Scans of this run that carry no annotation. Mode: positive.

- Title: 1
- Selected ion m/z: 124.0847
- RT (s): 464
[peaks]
> 124.0867; 100%
> 83.0629; 3%
//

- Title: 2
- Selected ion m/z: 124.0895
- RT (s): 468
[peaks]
> 124.0871; 100%
> 107.0629; 8%
> 115.9607; 5%
//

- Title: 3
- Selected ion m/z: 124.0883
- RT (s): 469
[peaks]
> 124.0866; 100%
> 83.0642; 5%
> 116.9658; 5%
> 100.9460; 5%
> 84.0395; 4%
//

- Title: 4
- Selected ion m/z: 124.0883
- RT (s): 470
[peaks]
> 124.0877; 100%
> 83.0615; 3%
> 115.9588; 2%
> 116.9686; 2%
//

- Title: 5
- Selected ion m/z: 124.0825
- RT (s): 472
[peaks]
> 124.0863; 100%
> 97.0765; 5%
> 84.0386; 5%
> 84.0525; 4%
//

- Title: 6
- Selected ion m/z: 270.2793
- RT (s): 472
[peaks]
> 270.2817; 100%
> 230.1572; 12%
> 235.0539; 9%
> 229.1225; 6%
> 139.1449; 5%
> 148.0718; 5%
> 268.2672; 5%
//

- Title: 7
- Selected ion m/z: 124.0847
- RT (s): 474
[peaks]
> 124.0859; 100%
> 115.9689; 2%
> 116.9723; 1%
> 102.9550; 1%
//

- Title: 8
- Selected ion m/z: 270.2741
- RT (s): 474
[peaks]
> 270.2758; 100%
> 167.1511; 13%
> 83.0882; 11%
> 121.0980; 8%
> 252.2619; 5%
//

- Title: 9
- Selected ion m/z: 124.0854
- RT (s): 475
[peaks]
> 124.0873; 100%
> 115.9654; 7%
> 107.0606; 4%
//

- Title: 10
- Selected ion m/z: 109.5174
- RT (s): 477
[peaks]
> 106.0132; 100%
> 88.0039; 69%
> 96.0122; 30%
> 97.0109; 25%
//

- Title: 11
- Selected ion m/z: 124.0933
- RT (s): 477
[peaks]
> 108.0508; 100%
> 116.9715; 100%
//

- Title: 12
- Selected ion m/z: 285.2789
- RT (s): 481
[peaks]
> 285.2809; 100%
> 121.1021; 16%
> 261.8912; 15%
> 85.1015; 11%
> 103.1059; 11%
> 238.8822; 10%
> 279.7867; 10%
> 129.1207; 8%
> 279.9023; 8%
> 175.8490; 8%
//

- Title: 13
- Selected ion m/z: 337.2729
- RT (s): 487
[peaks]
> 298.3095; 100%
> 127.0396; 44%
> 101.0235; 41%
> 134.9997; 24%
> 300.7994; 20%
> 101.0962; 20%
> 150.1255; 20%
> 184.8802; 20%
> 80.9266; 18%
> 256.2092; 15%
//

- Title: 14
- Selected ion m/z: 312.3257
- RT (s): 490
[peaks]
> 312.3289; 100%
> 149.0614; 11%
> 135.0523; 10%
> 270.2777; 10%
> 128.1428; 9%
> 219.1406; 9%
> 100.0880; 8%
> 184.8970; 8%
> 254.1416; 7%
> 83.0840; 5%
//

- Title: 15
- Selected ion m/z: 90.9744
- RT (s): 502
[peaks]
> 88.0037; 100%
> 78.9937; 52%
> 88.9956; 46%
//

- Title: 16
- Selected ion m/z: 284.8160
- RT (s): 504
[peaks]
> 233.9027; 100%
> 115.9621; 82%
> 266.2801; 60%
> 251.9196; 47%
> 222.8609; 46%
> 143.1062; 43%
> 148.9336; 43%
> 261.8481; 41%
> 262.8916; 35%
> 263.8936; 35%
//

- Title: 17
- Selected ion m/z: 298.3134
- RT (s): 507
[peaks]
> 298.3111; 100%
> 184.8895; 34%
> 232.8653; 8%
> 90.9811; 8%
> 115.9582; 6%
> 145.0463; 6%
> 296.2965; 6%
> 158.9647; 5%
> 95.0837; 5%
> 183.0907; 5%
//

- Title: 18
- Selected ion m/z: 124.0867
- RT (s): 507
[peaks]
> 124.0868; 100%
> 83.0604; 6%
//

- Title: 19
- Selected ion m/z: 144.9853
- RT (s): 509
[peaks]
> 121.9654; 100%
> 144.9821; 30%
> 131.9625; 14%
> 85.0408; 5%
> 121.9179; 4%
> 123.9550; 3%
//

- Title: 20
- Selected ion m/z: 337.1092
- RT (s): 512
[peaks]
> 337.1062; 100%
> 180.1862; 4%
> 107.9633; 3%
> 272.8746; 3%
> 111.1139; 3%
> 113.1327; 3%
> 296.1428; 3%
> 200.9973; 3%
> 219.0582; 2%
> 185.0867; 2%
//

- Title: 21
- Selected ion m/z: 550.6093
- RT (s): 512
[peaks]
> 247.8333; 100%
> 548.4114; 77%
> 184.8913; 73%
> 298.3473; 73%
> 387.2491; 53%
> 215.1373; 46%
> 284.8137; 46%
> 282.2787; 43%
> 384.7455; 43%
> 514.7341; 36%
//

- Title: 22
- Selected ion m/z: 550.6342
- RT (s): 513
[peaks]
> 550.6282; 100%
> 190.9060; 5%
> 343.6664; 4%
> 95.0849; 3%
> 156.9790; 3%
> 438.0133; 3%
> 447.7271; 3%
> 155.1037; 3%
> 226.9485; 3%
> 299.3474; 3%
//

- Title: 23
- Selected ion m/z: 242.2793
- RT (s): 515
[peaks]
> 197.1878; 100%
> 163.1565; 94%
> 98.1039; 91%
> 85.1033; 78%
> 156.0529; 75%
> 175.0405; 72%
> 182.8984; 72%
> 228.1185; 69%
> 150.9699; 56%
> 200.1239; 53%
//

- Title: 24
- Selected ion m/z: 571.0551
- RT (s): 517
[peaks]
> 571.0533; 100%
> 284.8154; 13%
> 215.1471; 13%
> 285.2878; 13%
> 501.5995; 11%
> 184.8890; 9%
> 336.9255; 8%
> 344.9158; 8%
> 216.9162; 7%
> 568.6093; 7%
//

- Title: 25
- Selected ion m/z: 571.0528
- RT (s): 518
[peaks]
> 571.0583; 100%
> 186.1234; 15%
> 482.7311; 10%
> 344.7714; 10%
> 117.0884; 9%
> 519.3414; 7%
> 340.2934; 7%
> 80.9456; 7%
> 284.8214; 7%
> 353.7978; 7%
//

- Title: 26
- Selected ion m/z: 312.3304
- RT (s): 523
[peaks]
> 107.9629; 100%
> 242.9280; 100%
> 83.0878; 97%
> 174.0648; 75%
> 184.8905; 75%
> 154.0766; 72%
> 171.1309; 72%
> 310.2992; 72%
> 265.2607; 69%
> 293.8731; 69%
//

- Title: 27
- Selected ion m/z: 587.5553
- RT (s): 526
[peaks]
> 587.5530; 100%
> 299.1418; 23%
> 82.9433; 11%
> 190.9034; 10%
> 354.8093; 10%
> 569.9555; 9%
> 446.7228; 9%
> 184.8849; 8%
> 543.6340; 8%
> 184.8410; 8%
//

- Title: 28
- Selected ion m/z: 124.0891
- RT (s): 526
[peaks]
> 124.0867; 100%
> 83.0591; 3%
> 116.9749; 1%
//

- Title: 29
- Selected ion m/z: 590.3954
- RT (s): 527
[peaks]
> 590.3987; 100%
> 587.5475; 52%
> 588.5554; 38%
> 264.2730; 9%
> 184.8881; 8%
> 215.0855; 7%
> 422.7386; 7%
> 284.8190; 6%
> 402.7563; 6%
> 418.7597; 6%
//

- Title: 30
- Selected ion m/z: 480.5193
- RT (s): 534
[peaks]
> 203.0603; 100%
> 181.1695; 91%
> 226.9564; 88%
> 243.2104; 82%
> 322.9278; 82%
> 368.8012; 82%
> 107.9683; 79%
> 314.8496; 79%
> 374.7310; 79%
> 166.0910; 76%
//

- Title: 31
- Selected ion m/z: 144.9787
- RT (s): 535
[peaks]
> 121.9663; 100%
> 144.9811; 24%
> 131.9603; 18%
> 123.9600; 4%
> 117.9840; 3%
//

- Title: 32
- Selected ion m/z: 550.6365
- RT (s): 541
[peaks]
> 550.6291; 100%
> 80.9457; 5%
> 299.3523; 4%
> 548.6196; 4%
> 298.3493; 3%
> 295.2614; 3%
> 548.0792; 2%
> 343.2287; 2%
> 533.5097; 2%
> 256.9583; 2%
//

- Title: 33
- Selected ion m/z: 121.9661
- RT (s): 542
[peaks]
> 121.9662; 100%
> 94.0638; 28%
> 95.0494; 12%
> 113.0308; 11%
//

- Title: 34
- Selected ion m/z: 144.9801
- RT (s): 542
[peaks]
> 121.9660; 100%
> 144.9817; 28%
> 131.9614; 16%
> 123.9633; 6%
//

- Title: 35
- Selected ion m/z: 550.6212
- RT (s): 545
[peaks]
> 298.3463; 100%
> 296.1331; 34%
> 299.3481; 34%
> 533.6999; 33%
> 184.8921; 32%
> 188.9021; 28%
> 548.6083; 24%
> 300.3542; 23%
> 247.0041; 22%
> 216.9312; 21%
//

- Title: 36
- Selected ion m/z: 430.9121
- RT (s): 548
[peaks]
> 429.3725; 100%
> 165.0913; 80%
> 226.9519; 39%
> 177.0939; 24%
> 429.3184; 24%
> 163.1150; 22%
> 158.9646; 22%
> 429.2750; 16%
> 90.9756; 15%
> 203.1471; 14%
//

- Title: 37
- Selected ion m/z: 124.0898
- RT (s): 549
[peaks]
> 124.0867; 100%
> 83.0580; 2%
> 115.9654; 1%
> 116.9717; 1%
//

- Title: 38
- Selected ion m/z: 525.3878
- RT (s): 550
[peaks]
> 190.9012; 100%
> 525.3893; 85%
> 522.5930; 52%
> 325.2239; 28%
> 191.9032; 23%
> 523.5837; 21%
> 245.1548; 20%
> 523.6173; 11%
> 252.8775; 11%
> 90.9806; 10%
//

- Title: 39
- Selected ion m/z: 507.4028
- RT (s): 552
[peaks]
> 264.2686; 100%
> 492.4759; 76%
> 236.2389; 59%
> 507.4033; 27%
> 265.2714; 24%
> 493.4823; 21%
> 254.2455; 15%
> 474.4674; 14%
> 252.2690; 13%
> 224.2381; 10%
//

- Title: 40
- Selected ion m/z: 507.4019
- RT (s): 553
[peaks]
> 264.2680; 100%
> 236.2382; 53%
> 492.4797; 52%
> 507.4034; 45%
> 252.2716; 23%
> 493.4756; 17%
> 492.3604; 12%
> 282.2770; 9%
> 254.2454; 9%
> 475.4716; 9%
//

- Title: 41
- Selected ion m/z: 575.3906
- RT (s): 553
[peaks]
> 507.4003; 100%
> 508.4049; 35%
> 90.9752; 20%
> 200.9517; 17%
> 252.8741; 11%
> 508.3528; 11%
> 509.4121; 10%
> 361.9678; 8%
> 530.3689; 8%
> 536.4089; 8%
//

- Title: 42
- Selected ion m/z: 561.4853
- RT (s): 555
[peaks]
> 561.4904; 100%
> 559.5080; 44%
> 558.4810; 18%
> 559.3838; 17%
> 90.9751; 17%
> 226.9523; 14%
> 80.9465; 14%
> 158.9643; 11%
> 282.2776; 11%
> 290.1548; 6%
//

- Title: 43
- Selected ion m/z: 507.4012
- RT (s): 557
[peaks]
> 507.4013; 100%
> 264.2664; 12%
> 184.8909; 7%
> 468.9806; 7%
> 505.3707; 7%
> 236.2431; 6%
> 368.9994; 6%
> 80.9454; 6%
> 459.4013; 6%
> 198.1792; 5%
//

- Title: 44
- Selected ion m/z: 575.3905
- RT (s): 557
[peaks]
> 507.4020; 100%
> 508.4024; 35%
> 90.9751; 14%
> 507.3171; 9%
> 573.4551; 8%
> 573.3625; 6%
> 252.8737; 5%
> 509.4062; 4%
> 424.9855; 4%
> 469.4928; 4%
//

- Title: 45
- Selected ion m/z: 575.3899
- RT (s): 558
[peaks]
> 507.4050; 100%
> 508.4045; 37%
> 90.9752; 18%
> 509.4091; 8%
> 507.3481; 6%
> 573.4846; 6%
> 549.0083; 5%
> 573.4470; 5%
> 200.9564; 5%
> 474.7671; 4%
//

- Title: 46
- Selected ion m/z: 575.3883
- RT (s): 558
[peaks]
> 507.4048; 100%
> 90.9766; 39%
> 508.4039; 27%
> 336.9230; 7%
> 507.3217; 7%
> 249.1034; 6%
> 509.4224; 6%
> 182.9037; 6%
> 438.1903; 6%
> 309.2061; 6%
//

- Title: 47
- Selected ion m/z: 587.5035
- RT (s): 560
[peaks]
> 587.5071; 100%
> 585.4872; 20%
> 80.9481; 17%
> 420.8830; 11%
> 90.9777; 9%
> 82.9462; 9%
> 584.5178; 9%
> 352.9088; 8%
> 352.8071; 8%
> 311.2550; 7%
//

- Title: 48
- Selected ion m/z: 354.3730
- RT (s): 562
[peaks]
> 354.3744; 100%
> 80.9479; 13%
> 284.8214; 11%
> 90.9781; 8%
> 308.3365; 8%
> 99.1037; 6%
> 216.9271; 6%
> 270.0731; 6%
> 158.9638; 5%
> 290.9786; 5%
//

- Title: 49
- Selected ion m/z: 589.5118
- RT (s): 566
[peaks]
> 587.5474; 100%
> 589.5135; 99%
> 587.4930; 60%
> 311.2974; 29%
> 226.9523; 17%
> 216.9284; 15%
> 325.1805; 11%
> 82.9425; 9%
> 227.9541; 9%
> 486.4305; 8%
//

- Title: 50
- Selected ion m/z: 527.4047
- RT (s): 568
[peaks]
> 527.4050; 100%
> 327.2278; 50%
> 245.1489; 37%
> 190.9062; 23%
> 226.9532; 23%
> 158.9653; 16%
> 250.2513; 14%
> 208.9136; 12%
> 90.9745; 12%
> 251.2546; 11%
//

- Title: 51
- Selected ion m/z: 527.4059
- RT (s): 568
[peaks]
> 527.4069; 100%
> 327.2285; 48%
> 245.1501; 28%
> 226.9538; 26%
> 328.2310; 15%
> 190.9029; 12%
> 250.2504; 9%
> 507.5019; 5%
> 328.2620; 5%
> 517.4680; 5%
//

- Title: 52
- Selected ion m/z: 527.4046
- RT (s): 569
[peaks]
> 527.4096; 100%
> 327.2285; 40%
> 245.1495; 21%
> 328.2330; 13%
> 299.1949; 10%
> 226.9477; 9%
> 158.9612; 4%
> 90.9755; 3%
> 329.2478; 3%
> 486.9867; 3%
//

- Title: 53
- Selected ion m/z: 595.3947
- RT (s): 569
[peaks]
> 527.4059; 100%
> 528.4045; 51%
> 327.2259; 48%
> 595.3971; 28%
> 245.1508; 23%
> 527.3298; 17%
> 273.1839; 13%
> 310.3242; 8%
> 361.0320; 8%
> 226.9598; 8%
//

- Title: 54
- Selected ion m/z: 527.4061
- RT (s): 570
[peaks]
> 527.4048; 100%
> 327.2281; 44%
> 245.1483; 32%
> 328.2243; 13%
> 190.9017; 11%
> 226.9523; 9%
> 524.8096; 9%
> 525.3538; 8%
> 525.5364; 6%
> 247.1625; 6%
//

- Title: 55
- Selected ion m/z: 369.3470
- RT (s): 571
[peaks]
> 369.3497; 100%
> 161.1301; 36%
> 109.1039; 19%
> 81.0687; 15%
> 147.1098; 14%
> 243.2060; 13%
> 108.0563; 11%
> 135.1112; 11%
> 259.2408; 11%
> 260.2465; 11%
//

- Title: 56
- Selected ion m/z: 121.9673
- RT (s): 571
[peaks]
> 121.9662; 100%
> 122.0702; 31%
> 122.0966; 24%
> 120.9646; 9%
> 122.1324; 5%
//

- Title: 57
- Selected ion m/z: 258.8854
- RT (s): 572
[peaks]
> 90.9768; 100%
> 208.9243; 15%
> 240.2645; 10%
> 200.1428; 8%
> 87.9768; 6%
> 108.9874; 6%
> 208.9782; 6%
> 257.1550; 6%
> 190.8966; 6%
> 230.1311; 6%
//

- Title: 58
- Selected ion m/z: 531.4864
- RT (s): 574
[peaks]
> 531.4855; 100%
> 226.9532; 76%
> 158.9635; 18%
> 90.9768; 17%
> 190.8983; 7%
> 528.3732; 4%
> 336.9261; 4%
> 364.9529; 4%
> 397.1030; 4%
> 263.2359; 3%
//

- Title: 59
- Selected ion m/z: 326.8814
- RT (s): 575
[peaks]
> 158.9646; 100%
> 90.9762; 97%
> 325.2247; 8%
> 262.8958; 7%
> 219.9032; 7%
> 235.8939; 7%
> 190.9027; 7%
> 160.9654; 6%
> 214.0878; 6%
> 267.1183; 5%
//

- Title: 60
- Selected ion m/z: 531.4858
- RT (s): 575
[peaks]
> 531.4857; 100%
> 226.9509; 30%
> 158.9679; 15%
> 90.9760; 6%
> 190.9021; 4%
> 528.9640; 3%
> 457.8073; 2%
> 487.8441; 2%
> 215.8117; 2%
> 505.3820; 2%
//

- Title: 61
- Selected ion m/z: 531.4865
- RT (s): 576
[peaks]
> 531.4861; 100%
> 226.9526; 47%
> 90.9765; 9%
> 158.9624; 8%
> 362.9265; 3%
> 379.0400; 3%
> 178.7883; 2%
> 235.2059; 2%
> 258.9749; 2%
> 226.9092; 2%
//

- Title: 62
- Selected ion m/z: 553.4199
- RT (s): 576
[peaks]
> 550.6282; 100%
> 551.6296; 47%
> 553.4255; 28%
> 298.3471; 6%
> 273.1815; 5%
> 325.2142; 4%
> 158.9691; 4%
> 226.9487; 4%
> 550.5309; 3%
> 326.2206; 3%
//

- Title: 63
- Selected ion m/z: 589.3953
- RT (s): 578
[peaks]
> 587.5445; 100%
> 587.4540; 21%
> 554.4280; 21%
> 90.9780; 19%
> 553.4214; 17%
> 273.1865; 15%
> 226.9569; 13%
> 377.0440; 11%
> 80.9492; 9%
> 326.2156; 9%
//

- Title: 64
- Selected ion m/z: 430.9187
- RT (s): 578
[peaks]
> 226.9493; 100%
> 158.9644; 22%
> 428.3056; 17%
> 90.9759; 16%
> 429.3236; 15%
> 163.1175; 11%
> 261.1167; 9%
> 299.1188; 8%
> 90.9583; 8%
> 320.8598; 7%
//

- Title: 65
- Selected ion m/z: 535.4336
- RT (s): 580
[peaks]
> 535.4349; 100%
> 282.2806; 13%
> 532.4067; 6%
> 532.4886; 6%
> 533.5056; 5%
> 258.2110; 5%
> 299.3073; 5%
> 533.2898; 4%
> 153.0667; 4%
> 228.9594; 4%
//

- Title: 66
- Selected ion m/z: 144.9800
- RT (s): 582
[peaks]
> 121.9661; 100%
> 144.9822; 22%
> 131.9629; 11%
> 123.9626; 5%
//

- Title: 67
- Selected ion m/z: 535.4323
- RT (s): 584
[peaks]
> 264.2690; 100%
> 520.5131; 69%
> 535.4341; 62%
> 265.2723; 22%
> 252.2670; 16%
> 282.2782; 11%
> 236.2373; 9%
> 521.5127; 8%
> 533.3349; 7%
> 253.2724; 7%
//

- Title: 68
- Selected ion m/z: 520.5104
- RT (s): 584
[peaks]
> 264.2663; 100%
> 520.5163; 84%
> 226.9488; 44%
> 517.3243; 36%
> 517.3621; 33%
> 216.9265; 29%
> 252.2699; 28%
> 205.0795; 27%
> 265.2724; 26%
> 282.2738; 25%
//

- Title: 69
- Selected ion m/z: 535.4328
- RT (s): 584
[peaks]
> 264.2702; 100%
> 535.4312; 68%
> 520.5105; 66%
> 282.2817; 27%
> 265.2760; 18%
> 252.2725; 12%
> 521.5012; 11%
> 236.2370; 11%
> 502.4995; 8%
> 283.2840; 5%
//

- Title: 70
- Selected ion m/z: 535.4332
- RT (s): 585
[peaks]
> 264.2697; 100%
> 520.5081; 46%
> 535.4340; 25%
> 282.2787; 14%
> 265.2734; 13%
> 236.2365; 9%
> 252.2700; 8%
> 502.5067; 8%
> 521.5098; 8%
//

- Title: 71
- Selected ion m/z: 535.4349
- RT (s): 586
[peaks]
> 264.2700; 100%
> 520.5107; 40%
> 282.2822; 14%
> 265.2737; 11%
> 236.2390; 10%
> 252.2676; 10%
> 521.5165; 10%
> 535.4330; 9%
> 502.4974; 6%
//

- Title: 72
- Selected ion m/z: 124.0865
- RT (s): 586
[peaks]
> 124.0870; 100%
> 83.0609; 1%
//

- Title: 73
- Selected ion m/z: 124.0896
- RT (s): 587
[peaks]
> 124.0868; 100%
> 83.0610; 3%
> 96.0802; 1%
> 82.0607; 1%
//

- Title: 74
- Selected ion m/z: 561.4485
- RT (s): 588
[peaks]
> 559.5147; 100%
> 559.3838; 75%
> 264.2693; 65%
> 561.4562; 49%
> 158.9671; 43%
> 90.9763; 24%
> 285.2401; 22%
> 265.2700; 19%
> 310.3020; 15%
> 546.5338; 15%
//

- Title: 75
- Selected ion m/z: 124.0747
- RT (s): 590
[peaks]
> 83.0567; 100%
> 84.0518; 45%
//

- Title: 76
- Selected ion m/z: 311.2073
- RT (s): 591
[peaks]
> 309.1362; 100%
> 268.3207; 12%
> 107.9660; 11%
> 272.1603; 10%
> 123.0443; 10%
> 263.1562; 9%
> 203.1062; 8%
> 306.1285; 8%
> 101.0649; 7%
> 243.9442; 6%
//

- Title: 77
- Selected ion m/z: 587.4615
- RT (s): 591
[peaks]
> 587.4598; 100%
> 352.9070; 11%
> 430.8972; 11%
> 172.1202; 10%
> 171.1014; 9%
> 404.2580; 9%
> 218.9206; 8%
> 90.9772; 8%
> 451.1571; 8%
> 121.1057; 8%
//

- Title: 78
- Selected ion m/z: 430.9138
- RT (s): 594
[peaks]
> 226.9507; 100%
> 158.9628; 20%
> 428.3034; 15%
> 90.9767; 14%
> 429.3170; 8%
> 360.2142; 7%
> 214.1616; 7%
> 359.3030; 7%
> 227.9536; 6%
> 266.1368; 5%
//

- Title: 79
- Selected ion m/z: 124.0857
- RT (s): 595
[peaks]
> 124.0868; 100%
> 83.0588; 2%
> 84.0453; 1%
//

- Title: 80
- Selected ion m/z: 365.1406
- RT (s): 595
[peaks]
> 365.1361; 100%
> 226.9531; 60%
> 158.9616; 40%
> 90.9754; 28%
> 162.9997; 13%
> 363.1620; 12%
> 252.8767; 9%
> 165.0642; 9%
> 363.2573; 8%
> 295.0085; 7%
//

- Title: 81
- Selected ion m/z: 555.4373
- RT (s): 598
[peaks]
> 555.4354; 100%
> 327.2248; 34%
> 273.1796; 28%
> 553.3500; 28%
> 552.6264; 26%
> 158.9613; 13%
> 328.2284; 9%
> 216.9236; 9%
> 420.8890; 8%
> 553.8494; 8%
//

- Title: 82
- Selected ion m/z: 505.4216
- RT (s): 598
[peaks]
> 505.4228; 100%
> 503.2810; 28%
> 436.9920; 9%
> 397.9212; 8%
> 158.9643; 7%
> 375.2484; 7%
> 368.9975; 7%
> 301.0054; 6%
> 457.2769; 6%
> 107.9637; 6%
//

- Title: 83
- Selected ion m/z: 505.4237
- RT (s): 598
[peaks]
> 505.4246; 100%
> 503.2838; 11%
> 184.8933; 9%
> 503.3687; 8%
> 436.9730; 7%
> 320.8767; 6%
> 90.9761; 5%
> 155.0757; 5%
> 268.9967; 4%
> 333.2903; 4%
//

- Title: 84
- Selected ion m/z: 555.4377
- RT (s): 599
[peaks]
> 555.4365; 100%
> 327.2276; 65%
> 273.1828; 39%
> 552.6358; 19%
> 274.1902; 9%
> 299.1909; 8%
> 328.2322; 7%
> 553.3440; 6%
> 553.6360; 6%
> 226.9530; 5%
//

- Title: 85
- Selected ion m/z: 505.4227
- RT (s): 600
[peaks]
> 505.4207; 100%
> 503.2821; 21%
> 135.0018; 15%
> 133.9775; 9%
> 90.9728; 7%
> 191.9056; 6%
> 123.1422; 6%
> 503.4176; 6%
> 182.9657; 6%
> 185.8867; 6%
//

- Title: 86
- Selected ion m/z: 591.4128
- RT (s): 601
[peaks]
> 555.4412; 100%
> 588.5527; 29%
> 556.4407; 15%
> 589.3591; 14%
> 327.2306; 11%
> 352.8972; 11%
> 547.3408; 11%
> 589.4596; 11%
> 184.8899; 10%
> 589.2352; 10%
//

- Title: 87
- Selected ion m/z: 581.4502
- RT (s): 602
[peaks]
> 581.4533; 100%
> 327.2241; 29%
> 80.9473; 20%
> 299.1936; 17%
> 331.9462; 17%
> 578.6639; 16%
> 579.6658; 13%
> 300.2013; 13%
> 300.2175; 13%
> 579.3441; 13%
//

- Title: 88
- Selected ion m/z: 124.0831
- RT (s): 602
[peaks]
> 124.0863; 100%
> 83.0608; 2%
> 117.0545; 1%
//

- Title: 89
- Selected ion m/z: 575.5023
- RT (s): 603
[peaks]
> 575.4968; 100%
> 573.4222; 19%
> 200.9425; 11%
> 217.1237; 11%
> 348.1778; 10%
> 90.9656; 9%
> 256.9944; 9%
> 338.9536; 9%
> 536.9950; 9%
> 233.0987; 9%
//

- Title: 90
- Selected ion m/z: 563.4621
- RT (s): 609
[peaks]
> 563.4644; 100%
> 561.3133; 18%
> 560.5310; 9%
> 560.4760; 9%
> 561.4630; 8%
> 517.3118; 7%
> 515.3184; 6%
> 561.3729; 6%
> 226.9501; 6%
> 282.2733; 6%
//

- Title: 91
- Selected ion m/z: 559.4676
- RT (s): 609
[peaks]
> 559.4753; 100%
> 557.4539; 35%
> 557.2874; 18%
> 263.2264; 13%
> 514.9733; 10%
> 466.8358; 9%
> 553.2123; 9%
> 386.7945; 9%
> 557.8963; 8%
> 226.9560; 8%
//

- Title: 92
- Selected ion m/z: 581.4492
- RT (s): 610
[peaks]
> 581.4514; 100%
> 325.2129; 31%
> 301.2115; 26%
> 302.2030; 4%
> 535.9125; 4%
> 326.2122; 4%
> 578.6616; 4%
> 578.5668; 4%
> 99.1114; 4%
> 515.3062; 3%
//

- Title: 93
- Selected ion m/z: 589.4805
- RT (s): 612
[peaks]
> 589.4784; 100%
> 587.5428; 27%
> 586.5020; 22%
> 587.4927; 16%
> 307.2578; 3%
> 90.9733; 3%
> 304.1280; 3%
> 304.2426; 3%
> 552.9761; 3%
> 305.8678; 3%
//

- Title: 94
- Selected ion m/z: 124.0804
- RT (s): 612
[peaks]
> 83.0596; 100%
> 84.0489; 12%
> 84.0633; 11%
//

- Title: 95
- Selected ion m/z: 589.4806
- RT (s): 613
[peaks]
> 587.5475; 100%
> 586.4834; 31%
> 81.0713; 11%
> 281.8964; 11%
> 184.8920; 10%
> 318.9849; 10%
> 494.9123; 10%
> 190.9655; 10%
> 218.9169; 9%
> 383.1938; 9%
//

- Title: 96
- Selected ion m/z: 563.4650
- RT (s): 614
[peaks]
> 563.4621; 100%
> 226.9521; 20%
> 561.3192; 15%
> 560.5126; 13%
> 362.9247; 13%
> 560.3951; 11%
> 158.9638; 10%
> 561.2714; 9%
> 561.5377; 8%
> 561.2024; 8%
//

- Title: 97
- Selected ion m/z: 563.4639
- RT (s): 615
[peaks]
> 563.4610; 100%
> 561.3239; 26%
> 560.5149; 20%
> 561.4038; 17%
> 226.9505; 8%
> 515.3077; 8%
> 561.5338; 6%
> 560.3901; 6%
> 122.9808; 5%
> 560.8807; 5%
//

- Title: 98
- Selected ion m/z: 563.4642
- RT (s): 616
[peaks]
> 563.4653; 100%
> 561.3287; 16%
> 561.3786; 9%
> 560.5156; 4%
> 313.2776; 4%
> 560.3633; 3%
> 284.2927; 3%
> 518.9876; 3%
> 255.2858; 3%
> 310.2999; 3%
//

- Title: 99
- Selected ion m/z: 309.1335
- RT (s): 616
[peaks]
> 309.1295; 100%
> 106.9487; 9%
> 175.0373; 9%
> 170.0735; 7%
> 101.0696; 7%
> 240.9009; 6%
> 251.1360; 5%
> 104.9923; 5%
> 291.2038; 5%
//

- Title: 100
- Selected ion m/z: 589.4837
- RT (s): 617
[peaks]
> 589.4774; 100%
> 587.5399; 25%
> 339.2935; 11%
> 213.1860; 8%
> 178.1349; 7%
> 362.1462; 7%
> 587.4484; 7%
> 277.1811; 6%
> 391.2715; 6%
> 283.2753; 6%
//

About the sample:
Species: Homo sapiens
MS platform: impact
Preparation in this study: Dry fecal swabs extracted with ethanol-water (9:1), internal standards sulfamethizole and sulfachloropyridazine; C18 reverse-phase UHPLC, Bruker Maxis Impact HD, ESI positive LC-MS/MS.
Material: feces
Time: day 0
Extract: ethanol-water (9:1)
Clinical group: healthy
Method: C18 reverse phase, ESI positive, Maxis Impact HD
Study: Malawi Legume Study
Repository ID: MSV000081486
